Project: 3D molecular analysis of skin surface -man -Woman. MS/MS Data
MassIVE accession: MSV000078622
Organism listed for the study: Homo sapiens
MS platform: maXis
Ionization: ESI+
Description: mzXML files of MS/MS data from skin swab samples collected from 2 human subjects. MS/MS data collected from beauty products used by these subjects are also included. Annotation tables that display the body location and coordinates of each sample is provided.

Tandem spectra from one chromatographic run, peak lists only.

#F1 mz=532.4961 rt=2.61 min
150.0634 = 80
159.0647 = 88
207.0999 = 78
297.1233 = 100
299.2157 = 76
342.9528 = 81
381.2031 = 78
511.5036 = 86
517.2031 = 75
528.2532 = 83

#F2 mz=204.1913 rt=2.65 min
127.8835 = 12
140.0005 = 12
143.9957 = 11
145.9362 = 15
158.1158 = 100
159.0998 = 14
159.1197 = 21
183.0766 = 14
186.1132 = 24
187.1125 = 12

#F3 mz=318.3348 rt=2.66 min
108.8960 = 36
149.0609 = 31
161.0938 = 43
195.1060 = 35
199.1311 = 100
233.8771 = 41
259.8800 = 34
264.1638 = 45
280.1476 = 48
316.2090 = 32

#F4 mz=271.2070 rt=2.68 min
136.0173 = 86
137.0660 = 72
139.0134 = 84
148.9953 = 77
152.0002 = 75
180.0389 = 100
181.0683 = 72
237.1046 = 93
244.1325 = 89
269.1350 = 75

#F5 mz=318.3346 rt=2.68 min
116.8778 = 31
135.0028 = 28
137.0520 = 34
196.9503 = 27
197.0844 = 27
199.1310 = 100
201.1585 = 39
221.0758 = 32
233.0198 = 32
241.1415 = 31

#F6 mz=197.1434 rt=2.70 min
106.9879 = 50
133.1022 = 48
134.0888 = 34
139.9510 = 34
157.1058 = 44
161.0964 = 48
170.9820 = 39
178.0553 = 37
195.0939 = 43
195.1227 = 100

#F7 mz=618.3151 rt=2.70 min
107.0476 = 84
153.0471 = 78
208.1206 = 81
284.9310 = 72
518.3352 = 88
527.7687 = 91
580.4279 = 92
589.3400 = 100
615.3527 = 73
615.5205 = 84

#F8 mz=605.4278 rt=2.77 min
182.0872 = 75
189.0476 = 87
210.9723 = 100
250.1258 = 78
279.0537 = 81
467.6726 = 86
596.0590 = 78
596.1951 = 78
602.7072 = 79
602.8062 = 83

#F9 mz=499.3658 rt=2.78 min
109.0311 = 87
136.0151 = 67
151.0401 = 64
169.0455 = 100
255.0686 = 71
321.1037 = 64
343.1004 = 67
400.1826 = 89
442.0851 = 80
483.1777 = 79

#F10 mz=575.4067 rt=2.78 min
205.0292 = 97
237.1017 = 80
258.9955 = 73
287.0308 = 97
293.1377 = 77
362.1775 = 75
376.1619 = 73
438.0987 = 100
555.5944 = 80
573.7219 = 83

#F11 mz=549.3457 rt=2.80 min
110.0703 = 84
179.0631 = 84
203.0255 = 82
230.0769 = 90
234.1481 = 98
263.8115 = 79
282.9529 = 100
454.6532 = 87
481.0854 = 84
549.3508 = 84

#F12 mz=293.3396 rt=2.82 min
100.0667 = 29
122.0670 = 29
123.0450 = 31
153.1899 = 32
160.1311 = 100
189.0011 = 24
215.0875 = 37
227.1376 = 27
249.1512 = 30
253.0800 = 26
